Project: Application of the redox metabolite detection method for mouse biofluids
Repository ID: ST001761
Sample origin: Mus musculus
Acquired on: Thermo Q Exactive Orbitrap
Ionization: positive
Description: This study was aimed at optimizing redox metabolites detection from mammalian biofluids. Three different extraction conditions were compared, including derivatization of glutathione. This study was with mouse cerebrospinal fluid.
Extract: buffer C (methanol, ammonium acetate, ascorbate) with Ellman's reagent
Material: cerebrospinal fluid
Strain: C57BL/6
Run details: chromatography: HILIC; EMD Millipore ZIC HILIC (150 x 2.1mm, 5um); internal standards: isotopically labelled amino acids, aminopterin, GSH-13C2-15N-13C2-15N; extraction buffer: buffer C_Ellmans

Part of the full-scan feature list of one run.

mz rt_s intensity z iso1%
74.094 8 3.1e5 - -
74.096 16 3.5e7 - -
74.096 21 3.0e7 - -
114.091 43 6.2e5 - -
74.096 49 1.8e7 1 0
135.101 54 5.6e5 - -
130.159 58 2.6e6 - -
130.159 73 3.0e6 1 9
74.096 75 1.5e7 - -
74.096 78 1.2e7 - -
74.096 82 1.5e7 - -
102.128 82 8.0e5 - -
75.100 87 5.7e5 - -
114.091 90 5.5e5 - -
130.159 91 2.0e6 - -
75.100 91 6.9e5 - -
102.128 93 7.7e5 - -
74.096 101 1.1e7 - -
74.096 104 1.1e7 - -
468.974 110 2.5e5 - -
371.100 111 2.5e5 1 25
447.135 111 1.4e5 - -
391.072 113 1.7e5 - -
610.182 113 1.7e5 1 59
431.383 113 1.6e5 1 28
892.976 113 1.5e5 1 42
442.036 114 6.0e6 1 18
446.992 114 2.4e6 1 16
474.009 114 1.3e6 1 19
502.040 114 9.9e5 1 20
470.068 114 9.7e5 1 19
870.994 114 5.9e5 1 33
425.010 114 2.9e5 1 19
406.999 114 1.6e5 - -
393.285 115 7.2e6 1 25
449.348 115 7.2e6 1 28
421.316 115 2.8e6 1 24
376.258 115 2.6e6 1 22
428.021 115 1.1e6 1 17
432.976 115 5.0e5 1 18
462.966 115 3.7e5 1 21
856.978 115 2.9e5 1 34
478.964 115 2.1e5 1 21
456.052 115 1.5e5 1 22
304.175 117 1.2e6 1 16
459.993 117 6.1e5 1 16
488.024 117 3.7e5 1 27
287.148 117 2.3e5 1 17
149.060 118 4.2e5 1 12
332.206 118 3.3e5 1 19
549.977 118 3.0e5 1 22
365.062 118 2.8e5 1 18
360.180 118 2.3e5 1 28
315.122 118 1.6e5 - -
74.096 120 9.4e6 - -
273.253 123 2.2e5 - -
209.153 123 1.9e5 - -
163.075 123 1.7e5 - -
125.015 124 1.4e6 - -
228.195 124 1.1e6 1 15
378.987 124 2.1e5 - -
214.180 126 2.4e5 - -
113.060 127 1.3e6 - -
219.122 127 6.2e5 - -
264.180 127 4.1e5 - -
236.149 127 3.5e5 - -
615.347 127 2.4e5 - -
217.106 127 2.0e5 - -
620.435 127 1.5e5 - -
166.041 130 2.9e5 - -
239.112 130 2.2e5 - -
238.099 132 4.0e8 1 14
220.088 132 1.8e6 1 16
613.350 132 7.5e5 1 48
163.031 132 4.5e5 - -
365.300 132 3.4e5 - -
165.010 132 2.5e5 - -
152.026 132 2.4e5 - -
165.046 132 2.3e5 - -
128.062 132 2.3e5 - -
191.043 132 1.9e5 - -
240.195 132 1.9e5 - -
241.169 132 1.8e5 - -
235.090 132 1.8e5 - -
141.010 132 1.7e5 - -
129.070 132 1.6e5 - -
252.077 132 1.4e5 - -
207.057 133 8.6e6 1 14
125.015 133 7.7e6 1 8
179.062 133 2.6e6 1 15
240.085 133 7.0e5 - -
240.083 133 6.9e5 - -
75.100 133 5.7e5 - -
348.064 133 5.6e5 - -
244.190 133 5.3e5 - -
115.054 133 4.0e5 - -
210.057 133 3.5e5 - -
189.046 133 3.3e5 - -
237.196 133 3.1e5 - -
116.062 133 2.7e5 - -
